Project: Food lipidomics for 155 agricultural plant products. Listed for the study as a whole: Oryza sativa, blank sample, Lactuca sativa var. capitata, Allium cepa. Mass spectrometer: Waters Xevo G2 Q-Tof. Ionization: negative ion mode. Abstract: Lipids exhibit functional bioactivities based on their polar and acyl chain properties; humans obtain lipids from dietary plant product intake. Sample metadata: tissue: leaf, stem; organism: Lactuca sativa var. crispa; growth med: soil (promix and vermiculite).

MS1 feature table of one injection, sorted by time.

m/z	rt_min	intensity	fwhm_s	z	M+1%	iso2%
918.637	4.15	4.7e2	11	-	-	-
699.498	4.15	2.4e2	12	-	-	-
726.514	4.15	2.3e2	11	-	-	-
134.037	4.15	2.0e2	7	-	-	-
727.509	4.15	1.8e2	8	-	-	-
109.041	4.17	5.5e2	11	-	-	-
1470.060	4.17	2.8e2	3	-	-	-
144.882	4.17	2.5e2	10	-	-	-
598.499	4.21	5.0e2	6	-	-	-
1581.111	4.21	4.6e2	8	1	105	-
397.369	4.21	2.6e2	7	-	-	-
738.520	4.21	2.1e2	10	-	-	-
858.383	4.23	3.4e2	6	-	-	-
838.589	4.23	2.7e2	9	-	-	-
1498.067	4.25	5.5e2	11	-	-	-
758.497	4.25	2.2e2	6	-	-	-
769.558	4.28	2.8e2	7	-	-	-
1049.621	4.31	6.4e2	3	-	-	-
239.059	4.31	5.4e2	4	-	-	-
980.625	4.31	5.2e2	5	1	34	-
1586.139	4.31	4.2e2	8	-	-	-
1003.652	4.31	1.8e2	7	-	-	-
881.538	4.31	1.7e2	5	-	-	-
695.465	4.32	7.1e2	7	-	-	-
833.516	4.32	5.4e2	5	1	35	-
867.583	4.32	5.0e2	4	-	-	-
748.529	4.32	4.5e2	4	-	-	-
795.558	4.32	4.1e2	8	-	-	-
845.556	4.32	3.3e2	7	-	-	-
812.529	4.32	3.2e2	7	-	-	-
831.577	4.32	2.8e2	8	-	-	-
699.486	4.32	1.6e2	4	-	-	-
969.512	4.34	6.9e2	4	-	-	-
745.491	4.34	6.9e2	8	-	-	-
187.943	4.34	6.1e2	5	-	-	-
647.443	4.34	6.1e2	3	-	-	-
983.509	4.34	5.9e2	5	-	-	-
794.534	4.34	5.4e2	3	-	-	-
820.541	4.34	5.4e2	4	-	-	-
1499.098	4.34	4.1e2	10	-	-	-
721.497	4.34	3.1e2	6	-	-	-
669.446	4.34	2.4e2	8	-	-	-
1524.096	4.34	2.3e2	9	-	-	-
745.501	4.35	5.0e2	4	-	-	-
709.461	4.35	2.7e2	7	-	-	-
870.597	4.35	2.7e2	5	-	-	-
1051.632	4.35	1.7e2	4	-	-	-
1551.110	4.37	1.8e2	9	-	-	-
832.608	4.38	6.9e2	6	-	-	-
158.975	4.38	5.2e2	10	-	-	-
786.611	4.38	3.5e2	4	-	-	-
123.053	4.38	2.0e2	6	-	-	-
485.297	4.38	1.9e2	4	-	-	-
600.519	4.39	5.7e2	5	-	-	-
753.563	4.39	3.7e2	4	-	-	-
913.542	4.39	3.7e2	5	-	-	-
693.456	4.39	3.1e2	8	-	-	-
923.518	4.39	2.2e2	6	-	-	-
842.583	4.40	3.8e2	9	-	-	-
142.882	4.40	1.8e2	9	-	-	-
979.613	4.42	6.5e2	2	-	-	-
1003.663	4.42	3.0e2	5	-	-	-
1103.614	4.42	2.4e2	4	-	-	-
1020.524	4.43	5.7e2	8	-	-	-
1016.529	4.43	2.7e2	7	-	-	-
950.509	4.43	1.9e2	9	-	-	-
1069.507	4.44	4.2e2	6	-	-	-
1042.551	4.44	1.9e2	9	-	-	-
954.778	4.47	5.4e2	6	-	-	-
1057.565	4.47	5.3e2	7	-	-	-
1017.534	4.47	3.6e2	6	1	76	-
1022.514	4.47	1.9e2	7	-	-	-
1058.571	4.50	6.6e2	5	-	-	-
1006.529	4.50	3.9e2	7	-	-	-
1017.549	4.50	3.4e2	4	1	81	-
1046.522	4.50	3.2e2	5	-	-	-
972.521	4.50	3.0e2	6	-	-	-
433.371	4.50	2.9e2	5	-	-	-
1023.538	4.50	2.3e2	5	1	71	-
1111.448	4.50	2.3e2	6	-	-	-
1075.572	4.50	1.7e2	7	-	-	-
1063.515	4.52	3.3e2	9	-	-	-
199.807	4.52	2.8e2	7	-	-	-
1037.548	4.52	2.4e2	6	-	-	-
1032.534	4.52	1.8e2	9	-	-	-
142.883	4.53	3.4e2	4	-	-	-
1010.547	4.53	2.2e2	4	-	-	-
982.543	4.53	1.8e2	4	-	-	-
685.480	4.54	4.6e2	5	-	-	-
884.619	4.54	2.8e2	6	-	-	-
1028.537	4.54	1.8e2	5	-	-	-
842.569	4.55	7.2e2	4	-	-	-
1049.621	4.55	3.0e2	3	-	-	-
123.058	4.55	1.7e2	2	-	-	-
800.547	4.56	5.4e2	6	1	62	-
106.040	4.56	4.3e2	2	-	-	-
794.559	4.56	3.1e2	2	-	-	-
475.381	4.57	4.9e2	5	-	-	-
1050.639	4.57	1.6e2	4	-	-	-
882.548	4.58	4.4e2	5	-	-	-
694.447	4.58	2.5e2	7	-	-	-
671.462	4.58	6.1e2	7	-	-	-
1015.661	4.58	4.2e2	7	1	73	-
740.533	4.58	3.9e2	4	-	-	-
844.588	4.58	3.2e2	4	-	-	-
840.507	4.58	2.4e2	2	-	-	-
144.880	4.58	2.1e2	2	-	-	-
1029.521	4.58	3.5e2	5	-	-	-
833.600	4.59	6.2e2	8	-	-	-
696.467	4.59	5.0e2	2	-	-	-
1502.122	4.59	1.8e2	5	-	-	-
584.524	4.60	4.8e2	6	1	60	-
476.379	4.60	2.5e2	4	-	-	-
854.602	4.62	4.4e2	3	-	-	-
812.548	4.62	3.4e2	8	-	-	-
770.565	4.63	5.9e2	7	-	-	-
180.838	4.63	5.1e2	8	-	-	-
944.556	4.63	2.7e2	3	-	-	-
859.593	4.63	1.8e2	3	-	-	-
847.596	4.64	5.9e2	7	-	-	-
845.609	4.64	5.2e2	4	-	-	-
715.524	4.64	5.0e2	6	-	-	-
320.716	4.64	3.5e2	4	-	-	-
1528.144	4.64	2.4e2	5	-	-	-
715.507	4.65	3.1e2	5	-	-	-
165.039	4.65	1.7e2	6	-	-	-
882.556	4.65	5.3e2	7	-	-	-
934.512	4.65	3.5e2	3	-	-	-
693.448	4.66	5.8e2	7	-	-	-
818.577	4.66	4.2e2	13	-	-	-
771.574	4.66	4.1e2	5	-	-	-
822.574	4.66	3.8e2	4	-	-	-
883.553	4.67	6.7e2	5	-	-	-
800.536	4.67	4.8e2	5	-	-	-
696.481	4.67	4.7e2	5	-	-	-
791.551	4.67	4.0e2	4	-	-	-
869.619	4.67	3.5e2	3	-	-	-
933.502	4.67	2.7e2	5	-	-	-
598.518	4.68	5.3e2	4	-	-	-
858.630	4.68	5.2e2	4	-	-	-
823.559	4.68	3.7e2	3	-	-	-
672.467	4.68	3.5e2	4	-	-	-
685.470	4.68	2.5e2	4	-	-	-
868.612	4.68	1.7e2	10	-	-	-
815.550	4.69	6.2e2	4	-	-	-
991.651	4.69	5.8e2	5	-	-	-
945.555	4.69	1.8e2	5	-	-	-
898.591	4.71	3.4e2	4	-	-	-
817.581	4.71	1.9e2	5	-	-	-
1273.888	4.71	5.6e2	4	-	-	-
1005.489	4.71	3.7e2	6	-	-	-
784.552	4.71	3.3e2	6	1	78	-
671.468	4.72	7.2e2	9	-	-	-
845.598	4.72	3.7e2	4	-	-	-
993.516	4.72	3.0e2	5	-	-	-
1017.530	4.72	2.3e2	8	-	-	-
687.549	4.73	6.0e2	4	-	-	-
1068.491	4.73	5.0e2	3	-	-	-
832.611	4.74	6.8e2	9	-	-	-
965.525	4.74	6.5e2	6	-	-	-
660.527	4.74	6.0e2	5	-	-	-
943.482	4.74	5.9e2	4	-	-	-
195.810	4.74	4.4e2	3	-	-	-
967.522	4.74	3.4e2	8	-	-	-
673.470	4.74	2.3e2	13	-	-	-
769.540	4.74	1.9e2	7	-	-	-
844.604	4.75	2.3e2	3	-	-	-
1027.564	4.75	1.9e2	5	-	-	-
817.566	4.76	3.3e2	3	-	-	-
1009.549	4.77	3.0e2	5	-	-	-
882.557	4.77	2.9e2	4	-	-	-
857.619	4.78	4.3e2	5	-	-	-
994.491	4.81	4.4e2	5	1	62	89
137.011	4.81	2.5e2	7	-	-	-
930.640	4.81	2.3e2	5	-	-	-
800.552	4.83	4.9e2	5	-	-	-
1558.201	4.83	2.0e2	4	-	-	-
844.589	4.84	4.2e2	7	-	-	-
954.642	4.84	3.7e2	5	-	-	-
971.646	4.84	1.9e2	5	-	-	-
106.041	4.84	1.7e2	7	-	-	-
1018.675	4.86	7.1e2	3	-	-	-
841.648	4.86	6.3e2	4	-	-	-
157.930	4.86	2.1e2	2	-	-	-
691.430	4.86	1.6e2	3	-	-	-
182.839	4.86	2.8e2	4	-	-	-
661.507	4.86	2.3e2	4	-	-	-
1020.516	4.86	1.8e2	6	-	-	-
123.059	4.86	1.6e2	5	-	-	-
820.557	4.87	4.5e2	9	-	-	-
812.536	4.87	3.1e2	1	-	-	-
817.562	4.87	2.7e2	3	-	-	-
999.530	4.87	5.4e2	4	-	-	-
939.634	4.87	4.9e2	3	-	-	-
696.475	4.87	4.7e2	4	-	-	-
1000.647	4.87	4.4e2	2	-	-	-
697.478	4.87	3.8e2	7	1	52	-
872.591	4.87	1.6e2	1	-	-	-
794.573	4.88	5.3e2	1	-	-	-
758.495	4.88	3.5e2	1	-	-	-
715.512	4.88	3.2e2	7	-	-	-
139.007	4.88	2.6e2	3	-	-	-
801.567	4.88	2.0e2	2	-	-	-
1019.688	4.88	1.9e2	4	-	-	-
822.541	4.88	1.9e2	3	-	-	-
159.974	4.88	2.4e2	2	-	-	-
961.559	4.88	2.1e2	2	-	-	-
968.522	4.88	1.8e2	2	-	-	-
1007.654	4.88	4.7e2	3	-	-	-
467.446	4.88	3.7e2	3	-	-	-
169.875	4.88	2.5e2	2	-	-	-
857.606	4.89	6.4e2	3	-	-	-
841.668	4.89	5.7e2	1	-	-	-
651.473	4.89	5.4e2	3	-	-	-
685.492	4.89	2.3e2	2	-	-	-
662.562	4.89	1.6e2	3	-	-	-
887.652	4.89	4.0e2	2	-	-	-
691.438	4.89	3.0e2	5	-	-	-
195.809	4.90	3.2e2	3	-	-	-
124.054	4.90	2.3e2	6	-	-	-
101.934	4.90	2.0e2	3	-	-	-
815.570	4.90	5.1e2	4	-	-	-
800.547	4.90	3.6e2	4	-	-	-
833.612	4.90	3.6e2	2	-	-	-
883.544	4.90	3.0e2	1	-	-	-
137.011	4.90	2.9e2	3	-	-	-
842.594	4.90	2.5e2	3	-	-	-
134.034	4.90	2.4e2	1	-	-	-
661.504	4.90	1.9e2	1	-	-	-
1043.694	4.90	1.7e2	2	-	-	-
938.519	4.91	5.7e2	2	-	-	-
930.651	4.91	3.3e2	2	-	-	-
106.042	4.91	3.0e2	2	-	-	-
861.639	4.91	6.2e2	2	-	-	-
742.557	4.91	5.2e2	2	-	-	-
1049.478	4.91	2.5e2	4	-	-	-
1000.526	4.91	2.3e2	2	-	-	-
913.681	4.91	5.3e2	2	-	-	-
816.577	4.91	4.3e2	2	-	-	-
758.481	4.91	2.2e2	2	-	-	-
949.518	4.91	1.7e2	3	-	-	-
821.568	4.92	3.1e2	2	-	-	-
1049.506	4.92	2.5e2	3	-	-	-
467.440	4.92	2.2e2	2	-	-	-
130.040	4.92	1.9e2	2	-	-	-
834.622	4.92	7.2e2	4	-	-	-
845.649	4.92	6.0e2	3	-	-	-
451.353	4.92	4.5e2	4	-	-	-
858.608	4.92	4.3e2	1	-	-	-
685.473	4.92	2.4e2	3	-	-	-
928.668	4.93	4.6e2	1	-	-	-
926.503	4.93	3.4e2	2	-	-	-
947.577	4.93	3.0e2	1	-	-	-
381.375	4.93	4.9e2	3	-	-	-
954.507	4.93	3.8e2	2	-	-	-
694.465	4.93	3.0e2	3	-	-	-
925.505	4.93	2.7e2	2	-	-	-
1050.516	4.93	2.1e2	3	-	-	-
794.597	4.93	3.1e2	2	-	-	-
1021.461	4.93	2.6e2	2	-	-	-
672.569	4.93	1.7e2	2	-	-	-
938.528	4.94	7.2e2	3	-	-	-
857.602	4.94	3.9e2	2	-	-	-
878.630	4.94	6.2e2	2	-	-	-
822.576	4.94	3.8e2	5	-	-	-
137.033	4.94	3.0e2	2	-	-	-
820.558	4.94	2.5e2	3	-	-	-
123.054	4.94	2.3e2	3	-	-	-
952.514	4.95	6.6e2	4	-	-	-
927.486	4.95	1.8e2	2	-	-	-
654.575	4.95	1.7e2	2	-	-	-
847.594	4.95	1.7e2	3	-	-	-
684.571	4.95	2.9e2	3	-	-	-
833.524	4.95	2.3e2	1	-	-	-
693.448	4.96	6.6e2	10	-	-	-
841.563	4.96	2.9e2	3	-	-	-
769.563	4.96	2.5e2	5	-	-	-
854.591	4.96	1.8e2	2	-	-	-
106.040	4.96	4.5e2	2	-	-	-
793.573	4.96	4.3e2	3	-	-	-
842.592	4.96	3.9e2	2	-	-	-
701.571	4.96	3.3e2	3	-	-	-
322.714	4.96	2.4e2	2	-	-	-
680.486	4.96	1.6e2	2	-	-	-
669.445	4.96	4.9e2	2	1	44	-
136.046	4.96	2.4e2	1	-	-	-
896.617	4.96	2.0e2	2	-	-	-
849.604	4.97	3.4e2	3	-	-	-
829.598	4.97	1.9e2	2	-	-	-
1011.544	4.98	2.6e2	3	-	-	-
485.282	4.98	1.8e2	3	-	-	-
158.974	4.98	6.6e2	8	-	-	-
805.575	4.98	1.8e2	2	-	-	-
996.707	4.99	4.0e2	3	-	-	-
827.566	4.99	3.2e2	4	-	-	-
857.619	4.99	2.8e2	2	1	84	-
1043.520	4.99	2.4e2	2	-	-	-
870.624	4.99	2.5e2	2	-	-	-
820.544	4.99	1.8e2	2	-	-	-
986.533	4.99	1.8e2	3	-	-	-
320.713	5.00	2.6e2	4	-	-	-
781.589	5.00	2.5e2	3	-	-	-
798.564	5.00	2.2e2	3	-	-	-
988.506	5.00	1.9e2	3	-	-	-
999.522	5.00	4.8e2	9	-	-	-
669.454	5.00	4.2e2	2	-	-	-
694.445	5.00	4.0e2	2	-	-	-
134.896	5.00	1.8e2	3	-	-	-
137.008	5.00	1.6e2	2	-	-	-
833.608	5.00	6.6e2	4	-	-	-
697.481	5.00	4.7e2	2	-	-	-
594.437	5.00	2.8e2	2	-	-	-
489.471	5.00	2.6e2	3	-	-	-
199.807	5.00	2.2e2	3	-	-	-
124.053	5.01	4.5e2	1	-	-	-
144.880	5.01	4.6e2	1	-	-	-
485.293	5.01	4.4e2	2	-	-	-
803.560	5.01	4.2e2	1	-	-	-
239.059	5.01	3.2e2	2	-	-	-
997.692	5.01	3.0e2	2	-	-	-
101.933	5.01	2.7e2	1	-	-	-
782.554	5.01	2.1e2	3	-	-	-
1000.527	5.02	3.4e2	3	-	-	-
142.881	5.02	3.0e2	2	-	-	-
996.690	5.02	1.9e2	2	-	-	-
696.469	5.02	6.3e2	2	-	-	-
867.629	5.02	6.2e2	4	-	-	-
180.838	5.02	5.7e2	2	-	-	-
1011.574	5.02	2.4e2	2	-	-	-
990.634	5.02	2.3e2	2	-	-	-
733.585	5.03	3.2e2	3	-	-	-
868.620	5.03	2.9e2	2	-	-	-
808.578	5.03	2.1e2	3	-	-	-
130.040	5.03	1.9e2	2	-	-	-
942.651	5.03	1.9e2	2	-	-	-
831.602	5.03	3.8e2	2	-	-	-
917.674	5.03	3.5e2	3	-	-	-
983.539	5.03	3.0e2	4	-	-	-
1069.714	5.03	2.9e2	3	-	-	-
144.884	5.03	2.2e2	3	-	-	-
1044.696	5.04	4.7e2	5	1	35	-
694.470	5.04	3.0e2	2	-	-	-
1021.493	5.04	2.2e2	3	-	-	-
988.641	5.04	6.2e2	4	-	-	-
913.667	5.04	3.2e2	2	-	-	-
137.012	5.04	2.6e2	2	-	-	-
919.683	5.04	2.3e2	2	-	-	-
900.665	5.05	3.7e2	1	1	50	-
804.565	5.05	2.4e2	3	-	-	-
888.668	5.05	1.8e2	2	-	-	-
841.572	5.05	5.6e2	3	-	-	-
800.537	5.05	1.7e2	1	-	-	-
1043.682	5.05	6.4e2	4	-	-	-
669.445	5.05	4.8e2	3	-	-	-
826.570	5.05	4.7e2	3	-	-	-
828.573	5.05	4.7e2	4	1	62	-
805.573	5.05	4.1e2	3	-	-	-
820.560	5.05	3.4e2	1	-	-	-
1006.495	5.05	3.2e2	1	-	-	-
1033.649	5.05	2.4e2	2	-	-	-
959.643	5.05	2.0e2	1	-	-	-
883.626	5.06	2.8e2	3	-	-	-
124.052	5.06	2.5e2	1	-	-	-
1034.668	5.06	2.4e2	2	-	-	-
1014.527	5.06	2.3e2	2	-	-	-
985.539	5.06	2.2e2	2	-	-	-
1043.693	5.06	6.4e2	4	-	-	-
158.977	5.06	4.1e2	2	-	-	-
989.630	5.06	2.8e2	1	-	-	-
801.547	5.06	2.6e2	3	-	-	-
996.538	5.06	2.0e2	3	-	-	-
917.665	5.06	1.7e2	3	-	-	-
532.440	5.07	4.4e2	2	-	-	-
987.497	5.07	3.6e2	1	-	-	-
627.474	5.07	3.5e2	6	-	-	-
981.524	5.07	3.5e2	2	-	-	-
1022.504	5.07	2.4e2	3	-	-	-
628.485	5.07	1.9e2	4	-	-	-
841.585	5.07	5.0e2	2	-	-	-
804.575	5.07	3.3e2	5	-	-	-
800.554	5.07	3.2e2	2	-	-	-
992.527	5.07	2.9e2	2	-	-	-
142.885	5.07	2.8e2	1	-	-	-
1084.496	5.07	2.4e2	2	-	-	-
946.586	5.07	2.0e2	2	-	-	-
802.564	5.08	7.2e2	2	-	-	-
197.808	5.08	4.6e2	4	-	-	-
195.807	5.08	4.2e2	3	-	-	-
694.452	5.08	3.9e2	2	-	-	-
1011.532	5.08	3.1e2	2	-	-	-
982.513	5.08	2.9e2	3	-	-	-
673.480	5.08	2.8e2	2	-	-	-
127.051	5.08	2.7e2	4	-	-	-
772.579	5.08	7.1e2	4	-	-	-
830.589	5.08	5.8e2	2	1	70	-
967.538	5.08	4.4e2	1	-	-	-
945.506	5.08	3.6e2	2	-	-	-
125.034	5.08	2.7e2	3	-	-	-
892.665	5.08	4.9e2	1	-	-	-
959.499	5.09	4.1e2	3	-	-	-
